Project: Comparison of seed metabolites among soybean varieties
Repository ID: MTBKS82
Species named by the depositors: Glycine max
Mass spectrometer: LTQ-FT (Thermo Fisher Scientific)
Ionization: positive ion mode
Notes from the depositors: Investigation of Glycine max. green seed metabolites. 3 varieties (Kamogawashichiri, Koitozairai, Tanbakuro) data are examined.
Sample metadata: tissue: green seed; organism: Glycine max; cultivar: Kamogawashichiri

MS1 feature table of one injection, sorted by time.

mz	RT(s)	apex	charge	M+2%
260.157	2454	1.9e3	-	-
1139.698	2454	1.7e3	-	-
1121.733	2454	1.6e3	-	-
260.156	2454	1.3e3	-	-
454.300	2454	1.0e3	-	-
610.247	2454	8.4e2	-	-
260.168	2456	6.1e3	2	-
260.171	2456	6.0e3	2	-
521.371	2456	2.7e3	-	-
260.175	2456	2.1e3	-	-
260.173	2456	2.0e3	-	-
260.177	2456	1.6e3	-	-
1139.567	2456	1.4e3	-	-
1132.791	2456	1.3e3	-	-
1147.755	2456	1.3e3	-	-
1039.601	2456	1.3e3	-	-
935.651	2456	1.2e3	-	-
260.179	2456	1.2e3	-	-
173.448	2456	1.1e3	-	-
1257.841	2458	2.8e3	1	-
260.159	2458	2.5e3	2	-
260.161	2458	1.8e3	2	-
520.265	2458	1.4e3	-	-
378.046	2458	1.1e3	-	-
520.249	2458	9.2e2	-	-
541.281	2460	1.7e3	-	-
810.394	2460	1.0e3	2	-
260.154	2460	9.6e2	-	-
376.012	2460	8.3e2	-	-
1118.773	2462	2.3e3	-	-
1104.710	2462	1.5e3	-	-
540.958	2462	9.2e2	-	-
173.447	2462	7.9e2	-	-
1141.659	2465	3.8e3	-	-
709.464	2465	8.8e2	-	-
810.327	2465	8.6e2	-	-
376.019	2467	2.0e3	-	-
756.571	2467	1.4e3	-	-
745.464	2467	1.2e3	-	-
1133.707	2467	1.0e3	-	-
711.496	2469	1.3e3	-	-
266.232	2469	1.1e3	-	-
188.017	2469	1.0e3	-	-
1133.652	2469	9.8e2	-	-
480.308	2472	1.9e3	-	-
787.605	2472	1.2e3	-	-
382.029	2474	1.1e3	-	-
609.268	2477	1.4e3	-	-
1101.636	2477	1.3e3	-	-
378.012	2477	9.2e2	-	-
726.507	2480	3.6e3	-	-
755.568	2480	2.8e3	-	-
707.433	2480	8.7e2	-	-
376.018	2482	1.7e3	-	-
745.486	2482	1.2e3	-	-
1102.830	2482	8.5e2	-	-
1118.773	2485	2.5e3	-	-
708.468	2485	2.0e3	-	-
1120.696	2485	1.0e3	-	-
540.593	2485	8.4e2	-	-
575.501	2485	8.3e2	-	-
685.481	2488	6.2e3	-	-
747.518	2488	2.1e3	-	-
391.284	2488	2.1e3	-	-
810.392	2488	1.2e3	-	-
810.830	2488	8.7e2	-	-
685.464	2488	8.1e2	-	-
1141.620	2488	7.8e2	-	-
935.650	2491	1.7e3	-	-
834.522	2491	1.7e3	-	-
744.490	2491	1.3e3	-	-
1101.828	2491	1.2e3	-	-
872.578	2491	9.5e2	-	-
573.488	2493	1.8e3	-	-
1494.534	2493	1.2e3	-	-
745.523	2493	1.1e3	-	-
611.287	2493	1.1e3	-	-
1133.836	2493	9.6e2	-	-
380.026	2493	8.1e2	-	-
710.484	2496	4.4e3	1	-
727.510	2496	2.4e3	-	-
381.036	2496	2.2e3	-	-
575.504	2496	8.0e2	-	-
1125.715	2499	1.1e3	-	-
609.242	2499	9.0e2	-	-
746.506	2502	3.6e3	-	-
469.354	2502	2.8e3	1	-
685.433	2502	7.7e2	-	-
686.484	2504	3.5e3	-	-
609.294	2504	2.9e3	-	-
934.646	2504	2.8e3	-	-
834.540	2504	1.8e3	-	-
1133.708	2504	1.3e3	-	-
709.464	2504	1.1e3	-	-
391.287	2504	1.0e3	-	-
1118.598	2504	9.5e2	-	-
573.493	2504	9.2e2	-	-
762.529	2507	2.4e3	1	-
376.019	2507	2.0e3	-	-
1118.855	2507	1.5e3	-	-
811.379	2510	9.5e2	-	-
1123.708	2513	3.0e3	-	-
1132.654	2513	1.3e3	-	-
810.349	2513	8.3e2	-	-
687.496	2516	2.7e3	-	-
1123.594	2516	1.3e3	-	-
1120.787	2516	1.1e3	-	-
304.644	2516	8.9e2	-	-
1103.753	2516	7.9e2	-	-
1120.754	2518	1.7e3	-	-
266.233	2518	1.2e3	-	-
1134.711	2518	7.9e2	-	-
593.515	2521	1.5e3	-	-
710.518	2521	1.1e3	-	-
726.530	2521	9.3e2	-	-
1124.555	2521	8.9e2	-	-
702.507	2523	4.0e3	-	-
1119.694	2523	2.7e3	-	-
688.500	2523	1.4e3	-	-
709.500	2523	1.3e3	-	-
745.541	2523	1.0e3	-	-
758.570	2523	9.9e2	-	-
520.284	2526	1.2e3	-	-
1147.760	2526	1.2e3	-	-
520.302	2528	4.2e3	-	-
611.287	2528	1.3e3	-	-
308.001	2528	1.2e3	-	-
810.828	2528	1.1e3	-	-
834.522	2528	1.1e3	-	-
725.497	2528	1.0e3	-	-
810.896	2531	8.9e2	-	-
521.363	2533	3.2e3	-	-
786.601	2533	2.5e3	-	-
433.235	2533	1.9e3	-	-
260.171	2533	9.2e2	-	-
260.158	2533	7.6e2	-	-
520.359	2536	5.0e3	-	-
520.313	2536	4.4e3	-	-
520.368	2536	2.3e3	1	-
260.166	2536	2.3e3	2	-
260.168	2536	1.9e3	2	-
520.293	2536	9.2e2	-	-
541.282	2538	2.4e3	-	-
1119.780	2538	2.3e3	1	-
1123.735	2538	2.0e3	-	-
1123.766	2538	1.2e3	-	-
260.173	2538	9.1e2	-	-
520.378	2540	1.2e3	-	-
378.050	2540	7.7e2	-	-
740.524	2543	1.2e3	-	-
1119.557	2543	1.1e3	-	-
584.432	2543	8.7e2	-	-
1140.702	2545	1.7e3	-	-
1140.617	2545	1.5e3	-	-
685.499	2545	1.1e3	-	-
609.242	2545	9.1e2	-	-
704.521	2545	8.2e2	-	-
584.418	2548	5.8e3	-	-
540.612	2548	4.2e3	-	-
583.392	2550	1.5e3	1	-
810.395	2550	1.3e3	-	-
583.369	2553	9.5e2	-	-
756.571	2556	1.4e3	-	-
1494.532	2556	1.4e3	-	-
308.001	2556	1.2e3	-	-
707.431	2556	1.1e3	-	-
1123.620	2556	9.9e2	-	-
1101.830	2556	9.6e2	-	-
405.197	2556	8.7e2	-	-
235.177	2559	2.8e3	-	-
1101.641	2559	1.2e3	-	-
711.486	2559	9.2e2	-	-
780.569	2559	8.8e2	-	-
810.350	2561	8.6e2	2	-
198.185	2561	8.4e2	-	-
1124.712	2564	2.0e3	-	-
470.357	2564	1.2e3	-	-
1119.641	2564	8.0e2	-	-
711.497	2567	1.9e3	-	-
1124.596	2570	1.2e3	-	-
810.327	2570	9.6e2	-	-
736.548	2570	9.6e2	-	-
378.015	2572	2.2e3	-	-
736.530	2572	2.0e3	-	-
1119.603	2572	1.1e3	-	-
376.007	2572	7.7e2	-	-
757.558	2575	1.4e3	-	-
736.455	2575	1.3e3	1	-
1102.837	2575	1.0e3	-	-
1103.751	2575	9.3e2	-	-
188.017	2575	8.7e2	-	-
1101.903	2575	7.7e2	-	-
1123.593	2578	1.4e3	-	-
704.522	2578	9.0e2	-	-
1142.658	2581	1.1e3	-	-
574.491	2581	1.0e3	-	-
763.531	2581	9.8e2	-	-
378.016	2583	1.9e3	-	-
745.524	2583	1.1e3	-	-
575.504	2583	9.1e2	-	-
737.495	2586	4.6e3	-	-
236.185	2586	2.4e3	-	-
266.233	2586	1.3e3	-	-
775.513	2586	8.6e2	-	-
551.853	2591	2.1e3	-	-
781.557	2591	1.8e3	-	-
955.559	2591	1.3e3	-	-
1133.837	2591	1.3e3	-	-
1134.662	2591	8.1e2	-	-
777.543	2594	2.4e3	-	-
1119.642	2594	1.6e3	1	-
757.525	2594	1.5e3	-	-
939.595	2594	1.3e3	-	-
776.520	2594	9.3e2	-	-
614.449	2594	8.2e2	-	-
954.526	2597	1.5e3	-	-
1119.556	2597	9.3e2	-	-
954.556	2599	2.3e3	-	-
775.496	2599	1.9e3	1	-
954.494	2599	1.6e3	-	-
954.579	2599	1.2e3	-	-
776.564	2599	1.1e3	-	-
775.453	2599	1.0e3	-	-
1118.691	2602	5.2e3	-	-
956.622	2602	2.7e3	-	-
338.342	2602	2.2e3	-	-
381.036	2602	2.2e3	-	-
595.472	2602	1.4e3	-	-
954.673	2602	1.3e3	-	-
387.763	2602	9.0e2	-	-
738.496	2602	7.8e2	-	-
654.509	2604	2.4e3	1	-
306.735	2604	1.6e3	2	-
306.739	2604	1.3e3	-	-
1118.552	2604	1.2e3	-	-
780.568	2604	1.2e3	-	-
955.529	2604	9.9e2	-	-
1133.657	2604	9.1e2	-	-
737.533	2604	7.7e2	-	-
1118.645	2607	2.1e3	-	-
1132.789	2607	1.9e3	-	-
613.432	2607	1.7e3	1	-
559.342	2607	1.3e3	-	-
613.520	2607	1.1e3	-	-
1135.751	2607	1.1e3	-	-
550.829	2607	9.5e2	-	-
382.029	2607	9.1e2	-	-
1120.784	2607	8.1e2	-	-
955.619	2610	6.9e3	-	-
1118.774	2610	2.7e3	-	-
609.294	2610	2.4e3	-	-
573.303	2610	2.4e3	-	-
609.266	2610	1.6e3	-	-
775.579	2610	1.5e3	-	-
188.017	2610	8.9e2	-	-
780.554	2612	3.2e3	-	-
378.029	2612	2.0e3	-	-
775.561	2612	2.0e3	-	-
775.518	2612	1.5e3	-	-
1132.613	2612	9.0e2	-	-
613.496	2615	4.3e3	1	-
938.592	2615	4.0e3	-	-
1119.818	2615	1.6e3	-	-
1102.619	2615	1.5e3	-	-
613.445	2615	1.4e3	-	-
776.497	2615	1.2e3	-	-
306.742	2615	9.8e2	-	-
758.569	2615	8.9e2	-	-
937.470	2615	8.4e2	-	-
688.501	2615	7.8e2	-	-
376.019	2617	2.1e3	-	-
613.471	2617	2.0e3	-	-
1104.705	2617	1.5e3	-	-
555.293	2617	1.5e3	-	-
787.604	2617	1.4e3	-	-
1147.760	2617	1.3e3	-	-
959.572	2617	1.3e3	-	-
1133.708	2617	1.2e3	-	-
709.500	2617	8.4e2	-	-
1125.713	2617	8.3e2	-	-
376.048	2620	1.4e3	-	-
810.394	2620	1.1e3	-	-
763.533	2620	9.2e2	-	-
378.055	2620	7.7e2	-	-
954.636	2623	2.8e3	1	-
1101.614	2623	1.8e3	-	-
937.624	2623	1.4e3	-	-
937.532	2623	1.2e3	-	-
955.497	2623	1.1e3	-	-
937.650	2623	1.1e3	-	-
1118.815	2625	2.4e3	-	-
1119.779	2625	2.0e3	-	-
559.353	2625	1.5e3	-	-
1132.831	2625	1.4e3	-	-
266.233	2625	1.3e3	-	-
378.045	2625	1.1e3	-	-
540.589	2625	1.1e3	-	-
609.229	2625	1.0e3	-	-
737.517	2628	1.1e3	-	-
338.332	2628	1.0e3	-	-
685.417	2628	8.1e2	-	-
378.015	2630	1.8e3	-	-
1102.537	2630	1.1e3	-	-
1133.833	2633	1.1e3	-	-
707.476	2633	9.7e2	-	-
379.038	2636	3.5e3	-	-
1118.776	2636	2.3e3	-	-
339.345	2636	1.8e3	-	-
1101.644	2636	1.5e3	-	-
626.280	2636	9.6e2	-	-
117.589	2636	7.8e2	-	-
376.019	2638	1.9e3	-	-
709.447	2638	1.1e3	-	-
780.567	2638	9.7e2	-	-
1101.828	2638	9.4e2	-	-
379.031	2638	9.3e2	-	-
376.053	2638	8.5e2	-	-
839.497	2641	1.3e3	-	-
551.360	2643	7.9e2	-	-
541.281	2646	1.8e3	-	-
745.524	2646	1.0e3	-	-
1123.818	2646	9.8e2	-	-
609.267	2649	1.5e3	-	-
609.242	2649	8.6e2	-	-
376.019	2651	2.0e3	-	-
858.559	2651	1.1e3	-	-
249.206	2651	1.1e3	-	-
762.529	2654	2.3e3	-	-
338.350	2654	1.1e3	-	-
1140.572	2654	9.4e2	-	-
743.486	2657	1.9e3	-	-
382.029	2657	1.1e3	-	-
574.491	2657	9.5e2	-	-
188.017	2657	8.3e2	-	-
338.346	2660	1.7e3	-	-
739.511	2660	1.3e3	-	-
740.522	2660	1.2e3	-	-
745.486	2660	1.0e3	-	-
716.523	2660	1.0e3	-	-
703.510	2663	2.0e3	-	-
1123.554	2663	1.5e3	-	-
1102.581	2663	1.4e3	-	-
610.296	2663	1.0e3	-	-
380.038	2665	1.5e3	-	-
338.336	2665	1.3e3	-	-
1124.782	2665	8.9e2	-	-
235.189	2665	8.4e2	-	-
1125.744	2665	8.1e2	-	-
611.288	2668	1.3e3	-	-
810.394	2671	1.2e3	-	-
856.526	2676	1.2e3	-	-
1494.521	2679	1.5e3	-	-
1124.596	2679	1.2e3	-	-
685.448	2679	1.1e3	-	-
382.029	2681	9.4e2	-	-
379.038	2684	3.2e3	-	-
707.476	2687	2.0e3	-	-
1132.656	2687	1.1e3	-	-
540.612	2689	3.2e3	-	-
1123.761	2689	1.5e3	-	-
704.523	2689	1.2e3	-	-
685.499	2689	9.7e2	-	-
1118.775	2692	2.1e3	-	-
1139.700	2692	1.9e3	-	-
716.522	2692	1.1e3	-	-
376.019	2695	2.3e3	-	-
1123.509	2695	1.8e3	-	-
1118.599	2695	1.1e3	-	-
380.042	2695	1.1e3	-	-
1123.473	2695	7.9e2	-	-
725.496	2698	3.2e3	-	-
707.431	2698	2.0e3	-	-
1133.710	2698	1.6e3	-	-
810.460	2698	9.8e2	-	-
266.232	2698	8.7e2	-	-
378.016	2701	2.2e3	-	-
1101.829	2701	1.2e3	-	-
1125.683	2703	3.4e3	-	-
1120.696	2703	1.4e3	-	-
540.612	2706	3.0e3	-	-
308.001	2706	1.2e3	-	-
724.440	2706	1.1e3	-	-
1124.764	2709	1.2e3	-	-
709.502	2709	8.2e2	-	-
724.513	2712	1.3e3	1	-
540.623	2712	1.0e3	-	-
378.051	2712	1.0e3	-	-
540.593	2712	9.3e2	3	-
1139.614	2714	2.3e3	1	-
1123.592	2714	1.7e3	-	-
1124.740	2714	1.5e3	-	-
610.259	2714	1.1e3	-	-
810.326	2714	9.7e2	-	-
1102.829	2714	8.6e2	-	-
1103.674	2714	8.5e2	-	-
1124.710	2717	2.2e3	1	-
376.019	2717	1.8e3	-	-
707.398	2717	1.5e3	1	-
707.487	2717	1.1e3	-	-
728.523	2717	1.0e3	-	-
